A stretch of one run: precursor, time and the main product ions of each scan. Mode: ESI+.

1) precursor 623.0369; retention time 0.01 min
393.9713 (12), 413.9748 (9), 415.9734 (9), 455.9871 (12), 475.9943 (15), 477.9903 (30), 540.0062 (81), 541.0096 (8), 558.0159 (22), 623.0314 (100)

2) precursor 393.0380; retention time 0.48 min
110.9761 (8), 138.9710 (20), 156.9816 (100), 174.9923 (53), 193.0025 (24), 275.0089 (6)

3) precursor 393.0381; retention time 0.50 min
110.9770 (6), 138.9709 (23), 156.9816 (100), 157.9849 (6), 174.9921 (63), 193.0031 (27), 275.0080 (16)

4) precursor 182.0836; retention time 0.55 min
65.0397 (8), 77.0389 (20), 91.0548 (100), 92.0573 (8), 95.0489 (21), 105.0454 (11), 107.0496 (25), 119.0501 (11), 123.0447 (5), 136.0774 (6)

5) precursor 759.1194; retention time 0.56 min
121.0653 (33), 138.0916 (19), 622.0286 (100), 623.0312 (14)

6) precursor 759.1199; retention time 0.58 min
121.0655 (42), 122.0668 (5), 138.0921 (22), 622.0314 (100), 623.0339 (16)

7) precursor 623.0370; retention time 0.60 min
393.9719 (15), 413.9775 (11), 415.9745 (13), 455.9881 (14), 475.9929 (15), 477.9906 (30), 540.0076 (85), 541.0102 (10), 558.0162 (29), 623.0314 (100)

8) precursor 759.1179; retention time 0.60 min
121.0659 (29), 122.0673 (5), 138.0914 (25), 622.0284 (100), 623.0309 (17)

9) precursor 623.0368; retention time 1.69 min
393.9724 (15), 413.9777 (9), 415.9738 (12), 455.9891 (13), 475.9937 (13), 477.9883 (25), 540.0070 (76), 541.0079 (10), 558.0168 (27), 623.0320 (100)

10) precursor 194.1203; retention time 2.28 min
77.0389 (13), 90.0382 (5), 107.0499 (100), 135.0453 (13)

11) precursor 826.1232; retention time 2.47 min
168.0728 (5), 188.0710 (29), 205.0991 (15), 539.2918 (6), 622.0303 (100), 623.0318 (8), 624.0365 (5), 644.0098 (5)

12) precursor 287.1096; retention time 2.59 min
118.0648 (22), 119.0744 (27), 132.0575 (25), 135.0258 (19), 139.0221 (51), 146.0615 (44), 147.0687 (86), 152.0542 (100), 180.0465 (23), 182.0645 (39)

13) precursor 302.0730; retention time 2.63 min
84.0819 (4), 84.9609 (4), 111.0272 (20), 139.0221 (79), 141.0371 (6), 167.0166 (100), 168.0207 (9), 179.0160 (22), 185.0269 (26), 213.0190 (11)

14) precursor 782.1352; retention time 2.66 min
144.0814 (100), 145.0848 (19), 161.1085 (30), 622.0264 (22)

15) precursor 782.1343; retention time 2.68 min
144.0818 (100), 145.0835 (11), 161.1074 (31), 622.0311 (21)

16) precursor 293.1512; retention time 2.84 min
91.0540 (9), 107.0502 (9), 115.0527 (5), 120.0802 (27), 132.0819 (4), 143.0713 (5), 144.0821 (100), 145.0855 (16), 147.0424 (7), 188.0712 (6)

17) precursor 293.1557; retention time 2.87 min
84.0460 (5), 107.0494 (8), 115.0552 (5), 119.0488 (11), 120.0807 (8), 143.0745 (8), 144.0812 (100), 145.0825 (7), 147.0448 (28), 155.0637 (5)

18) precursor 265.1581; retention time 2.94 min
89.0382 (31), 91.0543 (78), 103.0541 (16), 117.0341 (91), 120.0810 (40), 121.0834 (11), 130.0640 (10), 145.0291 (100), 149.0604 (46), 177.0555 (63)

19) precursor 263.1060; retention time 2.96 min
79.0543 (11), 89.0402 (25), 91.0544 (100), 103.0541 (17), 117.0334 (11), 120.0829 (37), 130.0670 (14), 145.0296 (29), 158.0628 (9), 177.0553 (13)

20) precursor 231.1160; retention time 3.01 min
117.0574 (12), 130.0661 (35), 143.0730 (100), 144.0782 (18), 154.0666 (12), 156.0812 (22), 157.0878 (13), 158.0976 (61), 167.0726 (13), 168.0813 (25)

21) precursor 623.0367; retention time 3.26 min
393.9723 (14), 413.9761 (8), 415.9748 (8), 455.9892 (14), 475.9929 (17), 477.9898 (26), 540.0062 (81), 541.0074 (9), 558.0169 (27), 623.0323 (100)

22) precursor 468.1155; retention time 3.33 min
86.0958 (8), 148.0507 (51), 148.0877 (13), 176.0826 (100), 177.0878 (8), 221.0811 (6), 388.1530 (81), 389.1588 (22), 390.1530 (23), 391.1545 (5)

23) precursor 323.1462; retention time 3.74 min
133.0776 (6), 150.0375 (6), 157.0752 (7), 170.0837 (12), 177.0496 (100), 178.0311 (11), 178.0513 (17), 179.0453 (7), 222.0609 (6), 263.0699 (5)

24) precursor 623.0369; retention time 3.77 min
393.9730 (15), 413.9776 (11), 415.9749 (12), 455.9868 (15), 475.9928 (20), 477.9895 (38), 540.0063 (92), 541.0085 (11), 558.0167 (29), 623.0323 (100)

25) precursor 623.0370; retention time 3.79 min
393.9710 (14), 413.9771 (9), 415.9744 (13), 455.9877 (14), 475.9930 (12), 477.9888 (27), 540.0060 (82), 541.0099 (7), 558.0153 (30), 623.0315 (100)

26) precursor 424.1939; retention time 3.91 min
124.0764 (16), 180.1021 (100), 181.1067 (13), 303.1735 (8)

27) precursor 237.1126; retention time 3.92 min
103.0548 (20), 130.0654 (62), 131.0736 (100), 139.0306 (20), 166.0424 (14), 167.0283 (6)

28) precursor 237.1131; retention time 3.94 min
103.0551 (16), 130.0662 (69), 131.0732 (100), 139.0314 (35), 151.0186 (7), 166.0417 (16), 167.0265 (7), 184.0537 (4)

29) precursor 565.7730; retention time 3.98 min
127.0391 (10), 457.2083 (19), 512.2449 (20), 526.7557 (25), 527.2595 (11), 535.7617 (100), 536.2602 (44), 536.7604 (22), 556.7670 (14), 565.7726 (83)

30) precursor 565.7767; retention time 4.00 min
457.2078 (21), 512.2419 (13), 526.7576 (29), 527.2605 (10), 527.7613 (6), 535.7611 (100), 536.2637 (49), 536.7622 (18), 556.7619 (7), 565.7704 (56)

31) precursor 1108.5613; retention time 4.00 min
1048.5334 (19), 1049.5437 (9), 1051.5562 (2), 1090.5404 (5), 1108.5520 (100)

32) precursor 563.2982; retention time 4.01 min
163.0595 (9), 457.2075 (13), 490.3595 (9), 526.7551 (37), 527.2572 (21), 535.7615 (100), 536.2604 (39), 536.7631 (20), 556.7639 (16), 557.2723 (8)

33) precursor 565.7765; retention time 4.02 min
457.2041 (11), 457.7069 (11), 490.3593 (6), 512.2385 (10), 526.7538 (16), 527.2557 (13), 535.7626 (100), 536.2604 (40), 536.7610 (19), 565.7728 (52)

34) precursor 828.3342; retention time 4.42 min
180.1024 (46), 301.1572 (100), 302.1581 (11), 303.1696 (83), 304.1793 (20), 403.0956 (18), 526.1605 (16), 528.1711 (18), 529.1786 (6), 644.0107 (9)

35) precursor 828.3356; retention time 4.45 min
180.1025 (33), 181.1062 (5), 209.0787 (6), 301.1546 (100), 302.1591 (11), 303.1708 (20), 304.1780 (5), 403.1071 (15), 526.1566 (9), 528.1829 (28)

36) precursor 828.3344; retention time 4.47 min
180.1026 (69), 181.1097 (5), 301.1543 (25), 303.1704 (100), 304.1726 (19), 403.0993 (12), 404.1041 (7), 526.1605 (9), 528.1819 (21), 644.0026 (4)

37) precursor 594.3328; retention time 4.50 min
343.1665 (100), 344.1690 (42), 345.1718 (24), 346.1742 (4), 466.2296 (9), 467.2375 (11), 468.2434 (6), 591.3154 (19), 592.3211 (4)

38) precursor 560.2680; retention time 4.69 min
123.0821 (2), 166.0897 (2), 506.2399 (2), 507.2387 (1), 524.2139 (1), 554.2407 (1), 557.2507 (2), 558.2394 (2), 560.2620 (100)

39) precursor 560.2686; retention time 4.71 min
287.1372 (3), 335.9460 (3), 543.3359 (3), 558.2383 (5), 560.2627 (100)

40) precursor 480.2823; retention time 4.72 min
117.0705 (6), 167.0871 (10), 182.0995 (13), 210.0941 (8), 211.1123 (8), 238.1251 (100), 239.1244 (17), 268.1334 (38), 269.1380 (13), 449.2009 (6)

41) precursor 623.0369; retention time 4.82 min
393.9733 (10), 415.9743 (10), 455.9877 (13), 457.9845 (10), 475.9925 (14), 477.9914 (32), 540.0066 (89), 541.0079 (10), 558.0148 (25), 623.0319 (100)

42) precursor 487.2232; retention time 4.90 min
161.1340 (21), 255.2111 (20), 273.2227 (52), 274.2281 (10), 383.2947 (40), 412.3205 (36), 413.3233 (10), 430.3312 (100), 431.3342 (19), 472.3434 (15)

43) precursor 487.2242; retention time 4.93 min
161.1339 (23), 255.2126 (25), 273.2221 (63), 274.2236 (9), 383.2962 (31), 384.2989 (8), 412.3221 (34), 430.3324 (100), 431.3354 (17), 472.3417 (18)

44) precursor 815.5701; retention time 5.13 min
271.1711 (13), 335.2380 (21), 353.2491 (100), 354.2518 (30), 355.2651 (29), 356.2680 (12), 371.2583 (43), 373.2739 (21), 389.2686 (55), 390.2733 (16)

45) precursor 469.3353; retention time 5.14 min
252.1415 (4), 253.1458 (5), 371.2580 (6), 429.2621 (100), 430.2648 (16), 447.2704 (12)

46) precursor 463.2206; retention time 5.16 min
196.1113 (15), 197.1172 (4), 252.1382 (100), 253.1410 (19)

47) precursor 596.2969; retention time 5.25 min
119.0874 (6), 177.1177 (6), 413.0627 (6), 451.2097 (5), 578.2760 (7), 594.3401 (24), 596.2928 (100)

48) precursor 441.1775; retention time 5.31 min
91.0549 (4), 95.0849 (4), 107.0865 (6), 115.0548 (9), 117.0701 (6), 196.1133 (40), 197.1146 (11), 224.1058 (7), 252.1395 (100), 253.1427 (18)

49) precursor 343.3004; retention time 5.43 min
109.1006 (4), 183.1756 (12), 240.2334 (100), 241.2366 (14)

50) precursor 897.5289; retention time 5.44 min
355.2657 (6), 431.2754 (8), 432.2892 (7), 487.2158 (4), 489.2361 (100), 490.2403 (21), 491.2346 (24), 492.2380 (6), 897.5284 (4)

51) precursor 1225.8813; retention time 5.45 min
355.2643 (9), 373.2750 (38), 374.2785 (9), 391.2852 (6), 799.5710 (12), 800.5757 (6), 817.5819 (100), 818.5856 (53), 819.5888 (15)

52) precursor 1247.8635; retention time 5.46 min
426.3231 (8), 427.3256 (5), 431.2775 (24), 432.2819 (6), 817.5826 (8), 818.5863 (14), 835.6133 (6), 839.5634 (100), 840.5674 (56), 841.5693 (14)

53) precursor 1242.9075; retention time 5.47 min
373.2750 (11), 426.3226 (52), 427.3275 (14), 431.2777 (31), 817.5813 (62), 818.5856 (34), 834.6094 (26), 835.6129 (15), 839.5634 (100), 840.5669 (36)

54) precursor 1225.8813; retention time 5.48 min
355.2625 (8), 373.2744 (40), 374.2793 (10), 391.2863 (5), 799.5714 (12), 800.5793 (6), 817.5821 (100), 818.5854 (52), 819.5851 (15)

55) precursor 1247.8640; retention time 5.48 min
426.3227 (10), 427.3263 (7), 431.2778 (22), 432.2803 (9), 817.5808 (9), 818.5847 (16), 835.6119 (7), 839.5632 (100), 840.5674 (53), 841.5698 (18)

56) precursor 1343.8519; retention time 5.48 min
839.5621 (100), 840.5672 (54), 841.5705 (16)

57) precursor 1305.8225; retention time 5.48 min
489.2362 (27), 490.2406 (8), 491.2330 (6), 839.5612 (11), 840.5665 (9), 841.5694 (5), 897.5210 (100), 898.5275 (51), 899.5212 (44), 900.5219 (15)

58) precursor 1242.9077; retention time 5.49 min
426.3225 (53), 427.3258 (14), 431.2807 (22), 817.5829 (70), 818.5853 (36), 819.5908 (12), 834.6072 (29), 835.6130 (16), 839.5637 (100), 840.5680 (33)

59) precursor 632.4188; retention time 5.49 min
355.2637 (100), 356.2689 (48), 373.2755 (37), 374.2805 (22), 428.2704 (18), 428.7713 (8), 431.2779 (26), 432.2843 (9), 465.2492 (13), 466.2638 (11)

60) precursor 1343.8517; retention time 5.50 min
839.5640 (100), 840.5667 (59), 841.5731 (14)

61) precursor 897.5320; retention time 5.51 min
431.2797 (11), 432.2827 (5), 453.2605 (5), 487.2166 (5), 489.2362 (100), 489.3194 (10), 490.2404 (29), 491.2333 (32), 492.2384 (7)

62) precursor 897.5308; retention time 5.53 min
431.2739 (6), 432.2786 (7), 489.2352 (100), 489.3210 (6), 490.2342 (19), 491.2336 (26), 492.2404 (5), 839.5437 (4), 897.5195 (4)

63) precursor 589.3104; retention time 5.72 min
124.0757 (6), 180.1035 (100), 181.1065 (8), 301.1563 (25), 302.1581 (5), 303.1712 (53), 343.1656 (26), 344.1750 (14), 345.1759 (4), 468.2499 (10)

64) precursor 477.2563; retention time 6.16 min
82.9469 (8), 395.2283 (30), 413.2356 (40), 414.2429 (13), 431.2483 (100), 432.2513 (31), 449.2572 (87), 450.2614 (29), 451.2683 (7), 468.2659 (6)

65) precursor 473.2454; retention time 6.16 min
80.9481 (33), 82.9452 (18), 395.2229 (23), 413.2349 (57), 414.2396 (12), 415.2827 (7), 431.2484 (99), 449.2580 (100), 450.2595 (20), 471.3091 (34)

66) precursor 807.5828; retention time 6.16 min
357.2801 (7), 415.2829 (100), 416.2860 (25), 433.2946 (11)

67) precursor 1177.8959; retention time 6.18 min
357.2795 (100), 358.2834 (26), 375.2902 (36), 376.2926 (11), 393.3009 (9), 785.5935 (19), 786.5955 (11)

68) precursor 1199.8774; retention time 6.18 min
415.2833 (100), 416.2866 (27), 417.2885 (5), 433.2927 (11), 807.5739 (32), 808.5775 (15), 809.5788 (4)

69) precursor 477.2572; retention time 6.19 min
357.2850 (5), 395.2273 (22), 396.2271 (8), 413.2385 (34), 414.2411 (12), 431.2485 (86), 432.2471 (32), 449.2581 (100), 450.2634 (20), 467.2696 (7)

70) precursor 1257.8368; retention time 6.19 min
415.2812 (7), 473.2414 (100), 474.2432 (24), 475.2413 (22), 807.5777 (12), 808.5720 (8), 865.5343 (50), 866.5364 (27), 867.5295 (21), 868.5368 (11)

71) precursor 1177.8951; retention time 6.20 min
357.2800 (100), 358.2839 (28), 375.2897 (33), 376.2942 (9), 393.3019 (6), 785.5899 (17), 786.5969 (8)

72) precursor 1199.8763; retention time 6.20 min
415.2828 (100), 416.2859 (26), 433.2947 (12), 807.5745 (26), 808.5781 (12)

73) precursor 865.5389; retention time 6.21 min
263.1776 (4), 415.2838 (23), 416.2842 (13), 472.3145 (5), 473.2419 (100), 474.2485 (26), 475.1607 (5), 475.2415 (35), 476.2441 (18), 507.2364 (7)

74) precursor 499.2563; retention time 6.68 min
80.9492 (7), 99.0481 (5), 104.1080 (30), 125.0004 (7), 166.0667 (5), 184.0744 (100), 185.0764 (13), 419.2599 (5), 478.3315 (8), 497.3369 (5)

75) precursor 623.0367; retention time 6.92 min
331.9567 (7), 393.9706 (19), 415.9731 (12), 455.9867 (17), 475.9961 (11), 477.9895 (34), 540.0075 (100), 541.0088 (11), 558.0197 (32), 623.0328 (98)

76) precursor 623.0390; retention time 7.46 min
393.9737 (14), 413.9818 (7), 415.9735 (8), 455.9892 (13), 475.9938 (16), 477.9918 (27), 540.0070 (79), 541.0148 (8), 558.0143 (20), 623.0317 (100)

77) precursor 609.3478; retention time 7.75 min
123.0441 (53), 137.0583 (63), 181.0876 (53), 197.0785 (100), 205.1597 (51), 251.1259 (50), 278.8932 (59), 343.2215 (59)

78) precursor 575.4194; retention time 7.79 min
123.0425 (5), 132.9889 (6), 237.1133 (6), 367.2024 (6), 417.3208 (5), 573.3804 (6), 575.4150 (100)

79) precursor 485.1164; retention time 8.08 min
80.9489 (5), 123.0459 (10), 125.0572 (5), 128.9571 (5), 197.0818 (6), 222.1256 (6), 226.9581 (6), 369.0827 (6), 483.2565 (8), 485.1137 (100)

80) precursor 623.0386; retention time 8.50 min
331.9563 (8), 393.9721 (12), 415.9750 (13), 455.9871 (15), 475.9944 (18), 477.9894 (46), 540.0068 (100), 541.0095 (13), 558.0174 (32), 623.0331 (93)

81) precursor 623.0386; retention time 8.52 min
331.9528 (13), 393.9702 (18), 413.9816 (16), 455.9875 (12), 475.9958 (22), 477.9916 (37), 540.0075 (100), 541.0079 (14), 558.0165 (36), 623.0330 (92)

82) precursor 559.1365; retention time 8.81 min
80.9495 (7), 123.0413 (7), 179.0697 (4), 193.0856 (5), 209.0783 (5), 216.9185 (4), 221.1188 (4), 311.1361 (5), 557.4197 (5), 559.1317 (100)

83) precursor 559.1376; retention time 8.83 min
123.0425 (10), 158.9634 (7), 165.0909 (6), 193.0810 (5), 195.0966 (10), 209.0942 (6), 211.0927 (5), 269.1001 (8), 291.1950 (6), 559.1315 (100)

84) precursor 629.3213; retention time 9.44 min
121.0622 (42), 123.0438 (90), 153.0550 (46), 179.1054 (33), 223.0647 (36), 237.1117 (45), 253.1481 (45), 267.0012 (67), 327.1399 (85), 355.0724 (100)

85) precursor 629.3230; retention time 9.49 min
123.0431 (100), 137.0553 (54), 179.0671 (51), 195.0624 (51), 223.0639 (74), 237.1098 (73), 295.1523 (54), 355.0759 (55), 359.0251 (65), 626.3247 (64)

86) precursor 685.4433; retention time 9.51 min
123.0419 (9), 137.0584 (5), 184.0707 (5), 184.8911 (6), 209.0768 (9), 216.9234 (11), 226.9498 (9), 352.8985 (7), 365.1559 (5), 685.4376 (100)

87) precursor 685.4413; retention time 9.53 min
123.0415 (11), 137.0592 (9), 169.0810 (4), 179.0681 (5), 179.1012 (4), 181.0826 (5), 216.9226 (7), 223.0950 (6), 683.3707 (5), 685.4325 (100)

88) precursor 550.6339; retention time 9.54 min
123.0425 (11), 163.0731 (7), 193.0807 (5), 197.0796 (13), 223.0930 (8), 237.1110 (8), 242.8521 (7), 253.1374 (6), 308.1574 (5), 550.6307 (100)

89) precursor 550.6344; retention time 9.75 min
80.9475 (10), 123.0416 (7), 131.0716 (6), 179.0687 (8), 193.0860 (8), 197.0800 (10), 209.0788 (9), 237.1094 (12), 547.4204 (7), 550.6295 (100)

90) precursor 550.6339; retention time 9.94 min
123.0428 (12), 158.9663 (6), 181.0876 (9), 193.0842 (9), 216.9249 (9), 237.1113 (11), 251.1264 (7), 265.1069 (12), 309.1633 (7), 550.6279 (100)

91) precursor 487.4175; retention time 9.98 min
80.9483 (9), 123.0431 (8), 137.0571 (10), 158.9651 (22), 184.8926 (17), 195.0993 (13), 197.0815 (8), 209.0813 (9), 485.3612 (17), 487.4124 (100)

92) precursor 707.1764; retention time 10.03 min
80.9481 (4), 90.9773 (3), 123.0422 (6), 137.0584 (3), 158.9668 (3), 193.0826 (3), 209.0811 (3), 216.9235 (4), 251.1266 (4), 707.1687 (100)

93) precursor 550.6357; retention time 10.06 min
123.0423 (9), 137.0570 (5), 158.9654 (10), 163.0747 (4), 195.0983 (4), 206.8958 (5), 249.1091 (5), 251.0916 (6), 255.1184 (6), 550.6287 (100)

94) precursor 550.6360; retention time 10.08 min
123.0428 (9), 137.0609 (5), 158.9661 (5), 177.0904 (4), 216.9241 (4), 237.1083 (5), 298.3512 (8), 321.1689 (5), 547.4536 (5), 550.6315 (100)

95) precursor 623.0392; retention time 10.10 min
123.0431 (15), 226.9523 (10), 393.9729 (15), 413.9790 (18), 455.9845 (15), 475.9918 (22), 477.9901 (34), 540.0071 (84), 558.0182 (30), 623.0331 (100)

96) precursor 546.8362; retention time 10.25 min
137.0601 (46), 181.0861 (46), 197.0813 (33), 209.0809 (48), 216.9231 (100), 218.9200 (45), 226.9536 (94), 293.1342 (35), 307.1588 (41), 545.2509 (47)

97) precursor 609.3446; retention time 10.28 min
123.0426 (10), 193.0839 (8), 195.1042 (15), 200.9545 (16), 216.9285 (10), 218.9187 (9), 226.9489 (8), 237.1096 (10), 311.1520 (9), 609.3438 (100)

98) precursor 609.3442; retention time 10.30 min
123.0419 (11), 200.9532 (23), 226.9511 (6), 233.1194 (8), 251.1261 (7), 263.1272 (7), 309.1337 (7), 323.1526 (6), 607.3478 (10), 609.3380 (100)

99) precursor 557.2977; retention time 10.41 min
80.9482 (64), 90.9771 (68), 123.0421 (91), 137.0592 (40), 158.9653 (50), 181.0850 (61), 216.9242 (71), 226.9529 (100), 237.1107 (47), 555.2826 (48)

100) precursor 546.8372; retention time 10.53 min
123.0434 (20), 197.0783 (22), 216.9235 (100), 218.9227 (22), 226.9544 (54), 267.1143 (17), 277.1801 (19), 295.1523 (26), 311.1510 (19), 544.4439 (18)

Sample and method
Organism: Homo sapiens
Mass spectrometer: maXis
This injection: material: feces; clinical group: Crohn's disease
Project: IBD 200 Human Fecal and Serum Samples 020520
